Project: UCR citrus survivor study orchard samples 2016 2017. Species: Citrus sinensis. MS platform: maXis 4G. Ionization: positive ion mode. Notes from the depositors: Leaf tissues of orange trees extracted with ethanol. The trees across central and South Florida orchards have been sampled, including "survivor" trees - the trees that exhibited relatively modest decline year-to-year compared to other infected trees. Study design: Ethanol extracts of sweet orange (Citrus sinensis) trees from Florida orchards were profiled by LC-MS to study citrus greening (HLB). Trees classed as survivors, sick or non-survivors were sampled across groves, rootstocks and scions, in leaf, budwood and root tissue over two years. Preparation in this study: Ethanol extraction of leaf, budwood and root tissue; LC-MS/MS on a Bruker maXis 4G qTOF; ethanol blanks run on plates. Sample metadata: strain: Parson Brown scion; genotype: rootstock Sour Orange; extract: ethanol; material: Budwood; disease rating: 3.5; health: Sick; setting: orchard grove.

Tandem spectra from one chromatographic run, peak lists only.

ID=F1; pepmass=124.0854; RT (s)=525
m/z       Abundance
79.056    56
84.958    103
84.977    45
109.031   58
124.086   999

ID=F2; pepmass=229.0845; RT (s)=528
m/z       Abundance
115.978   179
158.073   92
160.046   114
161.055   103
165.005   111
173.060   88
175.039   122
181.062   107
184.009   80
186.952   141
188.043   103
192.959   84
199.041   88
200.048   126
200.942   111
200.972   88
208.063   114
211.070   126
213.048   88
214.057   95
214.942   114
229.082   999

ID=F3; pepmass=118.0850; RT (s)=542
m/z       Abundance
94.944    107
118.086   999

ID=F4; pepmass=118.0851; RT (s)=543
m/z       Abundance
76.925    85
118.086   999

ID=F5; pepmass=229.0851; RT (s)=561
m/z       Abundance
92.094    89
95.049    67
131.039   95
153.041   64
153.067   61
153.955   106
159.044   50
173.104   64
175.039   64
185.046   78
186.976   42
189.054   50
200.938   92
202.044   50
203.987   81
204.972   73
211.079   59
213.061   179
213.963   81
214.069   100
215.069   56
229.083   999

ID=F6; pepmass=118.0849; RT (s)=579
m/z       Abundance
92.950    45
118.085   999

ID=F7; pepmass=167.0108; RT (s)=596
m/z       Abundance
84.932    61
84.958    999
85.037    43
85.955    45
102.972   171
103.980   47
117.949   39
123.977   35
124.089   57
125.067   55
125.085   106
125.917   55
125.985   256
126.984   45
142.982   49
143.997   325
144.999   65
150.066   43
151.972   55
152.978   51
162.006   550
163.000   39

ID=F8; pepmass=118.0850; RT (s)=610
m/z       Abundance
94.941    39
118.084   999

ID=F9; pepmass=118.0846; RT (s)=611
m/z       Abundance
78.983    104
93.945    75
96.022    94
118.085   999

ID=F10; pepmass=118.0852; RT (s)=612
m/z       Abundance
94.942    36
99.987    59
118.084   999

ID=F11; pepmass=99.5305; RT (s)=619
m/z       Abundance
87.000    444
88.004    999
97.398    203

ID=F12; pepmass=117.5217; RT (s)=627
m/z       Abundance
76.925    484
112.956   999

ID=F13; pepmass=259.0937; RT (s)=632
m/z       Abundance
103.020   97
156.884   109
177.223   105
188.073   82
189.108   86
192.915   94
193.960   146
196.940   75
205.053   112
217.102   75
219.927   71
223.888   52
228.891   105
230.048   105
234.914   71
241.085   75
248.933   116
252.887   82
252.950   355
254.892   90
257.225   45
259.096   999

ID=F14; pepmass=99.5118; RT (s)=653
m/z       Abundance
88.004    431
96.008    151
97.010    999

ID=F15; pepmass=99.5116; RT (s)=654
m/z       Abundance
89.000    399
89.499    166
97.008    888
98.008    217
99.511    999

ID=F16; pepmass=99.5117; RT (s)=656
m/z       Abundance
97.008    388
99.513    999

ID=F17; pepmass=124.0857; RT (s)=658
m/z       Abundance
84.958    32
109.038   23
113.882   23
115.962   11
124.085   999

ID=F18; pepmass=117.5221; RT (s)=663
m/z       Abundance
103.955   627
104.018   999

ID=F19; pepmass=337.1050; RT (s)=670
m/z       Abundance
83.085    146
97.098    110
117.959   87
149.060   160
244.963   87
249.918   78
270.844   50
281.103   64
290.921   114
294.213   119
302.048   192
311.780   78
311.874   119
314.859   78
335.160   64
335.253   73
337.106   999

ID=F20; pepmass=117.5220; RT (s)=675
m/z       Abundance
115.964   999

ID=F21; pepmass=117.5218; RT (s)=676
m/z       Abundance
98.959    785
115.961   999

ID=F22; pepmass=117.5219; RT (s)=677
m/z       Abundance
76.934    999
97.944    892

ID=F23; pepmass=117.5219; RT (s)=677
m/z       Abundance
74.938    999
94.939    552

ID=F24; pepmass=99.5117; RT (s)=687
m/z       Abundance
79.002    423
88.005    768
97.006    999
98.006    756

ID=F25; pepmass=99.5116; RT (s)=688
m/z       Abundance
78.997    134
88.004    365
89.003    111
97.009    999
98.007    130

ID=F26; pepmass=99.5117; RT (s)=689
m/z       Abundance
74.935    80
78.997    100
88.005    337
97.009    999
98.006    253

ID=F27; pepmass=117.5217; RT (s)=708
m/z       Abundance
76.931    999
94.942    574

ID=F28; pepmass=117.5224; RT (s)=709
m/z       Abundance
92.948    845
97.009    999

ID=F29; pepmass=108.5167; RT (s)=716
m/z       Abundance
97.007    648
98.012    999

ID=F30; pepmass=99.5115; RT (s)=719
m/z       Abundance
87.993    233
97.008    999

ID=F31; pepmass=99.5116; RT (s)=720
m/z       Abundance
90.503    105
97.009    620
97.511    160
98.004    160
99.512    999

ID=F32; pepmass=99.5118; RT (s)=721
m/z       Abundance
74.935    129
88.503    142
90.512    60
97.008    426
99.511    999

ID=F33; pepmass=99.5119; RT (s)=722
m/z       Abundance
83.085    186
88.004    341
92.949    217
97.009    999
97.069    101
98.007    496

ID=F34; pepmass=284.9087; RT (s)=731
m/z       Abundance
126.947   149
139.072   87
192.866   95
210.883   173
215.882   103
218.917   95
228.891   87
238.872   103
243.880   219
251.901   95
256.886   145
257.053   107
260.894   194
261.895   818
262.873   95
263.885   140
266.258   116
268.304   140
271.087   136
279.902   999
283.146   103
283.217   107

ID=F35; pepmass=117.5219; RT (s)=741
m/z       Abundance
74.936    545
76.931    817
94.942    757
115.966   999

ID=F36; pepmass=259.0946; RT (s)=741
m/z       Abundance
135.970   102
146.059   136
186.051   97
194.860   88
213.052   93
214.249   107
217.045   136
217.083   117
222.866   88
229.052   112
231.117   141
232.185   88
235.891   185
248.898   112
253.902   78
259.093   999

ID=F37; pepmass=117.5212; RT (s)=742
m/z       Abundance
112.954   999

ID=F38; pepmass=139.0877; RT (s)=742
m/z       Abundance
98.101    398
100.040   262
110.055   339
115.962   194
116.975   999
118.964   107
139.086   592

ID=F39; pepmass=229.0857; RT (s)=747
m/z       Abundance
115.048   197
119.963   225
119.976   253
120.973   366
128.040   169
129.970   295
131.048   324
144.987   253
160.975   324
163.936   169
163.965   858
175.040   999
184.887   394
186.977   605
187.035   352
188.085   563
190.149   450
195.962   492
211.115   478
213.062   507
214.060   380
223.007   309

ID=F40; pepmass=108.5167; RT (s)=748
m/z       Abundance
78.213    333
99.511    491
100.510   438
108.516   999

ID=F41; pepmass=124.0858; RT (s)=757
m/z       Abundance
115.960   6
124.086   999

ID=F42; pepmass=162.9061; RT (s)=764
m/z       Abundance
97.075    282
117.978   999
119.996   269
121.083   397
143.102   346
147.053   282
160.955   358
162.905   563

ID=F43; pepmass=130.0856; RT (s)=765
m/z       Abundance
85.039    170
87.089    104
97.009    303
99.078    155
106.015   252
111.020   784
118.938   148
118.966   333
120.023   999

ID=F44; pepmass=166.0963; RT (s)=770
m/z       Abundance
83.059    140
86.050    94
95.085    146
117.955   135
124.086   432
125.083   130
125.113   146
166.100   999

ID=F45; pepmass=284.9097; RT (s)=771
m/z       Abundance
133.038   83
133.972   139
161.089   125
170.870   80
192.870   80
193.116   97
193.874   101
210.884   121
228.894   225
230.863   142
233.897   305
238.880   278
240.874   125
246.903   153
251.918   114
253.909   135
256.888   108
261.896   999
263.893   180
279.902   208
283.250   87
283.286   90

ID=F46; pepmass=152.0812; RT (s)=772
m/z       Abundance
111.020   233
120.026   85
120.049   81
121.013   118
124.066   70
133.075   104
152.080   999

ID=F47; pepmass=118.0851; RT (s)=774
m/z       Abundance
111.046   57
118.086   999

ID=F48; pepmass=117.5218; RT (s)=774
m/z       Abundance
76.062    347
94.943    999
112.949   413

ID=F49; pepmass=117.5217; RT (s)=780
m/z       Abundance
75.050    722
76.934    999
94.944    693
102.955   832

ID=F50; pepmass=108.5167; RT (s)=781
m/z       Abundance
79.001    969
97.009    999

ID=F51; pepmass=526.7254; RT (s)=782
m/z       Abundance
115.963   119
146.052   113
184.887   166
190.900   999
191.860   74
191.901   250
192.898   62
208.911   125
209.906   62
226.900   83
238.907   59
314.762   56
321.755   65
328.051   65
354.982   104
360.143   77
364.865   62
383.115   59
410.735   62
426.106   56
442.121   59
466.006   59

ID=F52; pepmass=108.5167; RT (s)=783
m/z       Abundance
98.950    275
99.513    465
108.518   999

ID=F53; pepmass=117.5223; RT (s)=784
m/z       Abundance
104.934   999

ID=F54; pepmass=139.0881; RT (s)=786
m/z       Abundance
83.058    785
97.076    892
110.070   820
112.110   892
118.969   999

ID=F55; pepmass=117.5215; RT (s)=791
m/z       Abundance
106.518   964
115.523   999

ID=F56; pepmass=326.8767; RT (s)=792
m/z       Abundance
90.977    89
118.960   85
130.967   160
158.961   133
220.868   119
233.889   85
236.883   102
238.877   205
240.872   109
242.005   174
243.890   201
244.112   95
245.087   109
251.910   225
256.888   208
261.894   702
262.982   95
279.905   999
281.896   307
285.118   143
285.908   116
289.102   150

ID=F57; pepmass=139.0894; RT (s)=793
m/z       Abundance
80.947    663
97.061    300
110.073   236
116.953   182
116.974   173
122.074   263
126.955   127
128.963   200
133.048   254
139.086   999

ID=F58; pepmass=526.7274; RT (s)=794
m/z       Abundance
158.959   87
163.095   71
190.900   999
191.903   343
192.035   78
192.910   120
208.871   65
208.901   97
230.866   97
243.939   94
296.206   129
301.133   71
312.851   103
343.226   91
357.076   68
357.123   68
358.821   136
375.878   113
460.163   68
523.587   129
524.317   68
524.609   175

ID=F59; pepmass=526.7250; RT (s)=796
m/z       Abundance
80.948    78
90.975    141
123.041   138
184.889   95
190.902   999
191.904   184
208.896   194
208.913   222
209.761   141
209.911   222
222.968   106
240.915   85
274.110   74
292.833   95
357.064   117
357.149   106
359.073   78
410.746   81
416.780   78
445.405   95
523.535   81
524.320   88

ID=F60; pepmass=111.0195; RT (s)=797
m/z       Abundance
78.997    58
83.068    39
88.004    700
89.002    95
97.009    999
98.007    118
99.057    51
100.012   72
101.012   102
106.014   596
107.012   37
109.014   195
111.017   257

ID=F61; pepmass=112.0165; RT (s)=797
m/z       Abundance
78.999    122
79.997    70
88.004    450
97.009    999
97.058    68
98.007    395
98.082    34
99.007    94
100.007   64
106.012   850
107.000   75
107.013   126
109.016   252
109.064   34
112.018   55

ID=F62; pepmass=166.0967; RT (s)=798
m/z       Abundance
83.058    161
84.044    66
107.060   86
107.965   57
123.065   78
124.085   298
125.085   45
138.089   72
148.081   75
149.069   60
163.023   54
166.096   999

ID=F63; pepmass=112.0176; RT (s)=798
m/z       Abundance
79.994    37
86.064    33
88.003    330
89.001    156
97.008    999
98.007    364
98.102    33
98.918    31
100.010   56
100.024   48
101.002   65
104.042   64
106.013   719
107.008   127
108.970   33
109.018   213
110.015   177
110.097   32
112.019   186
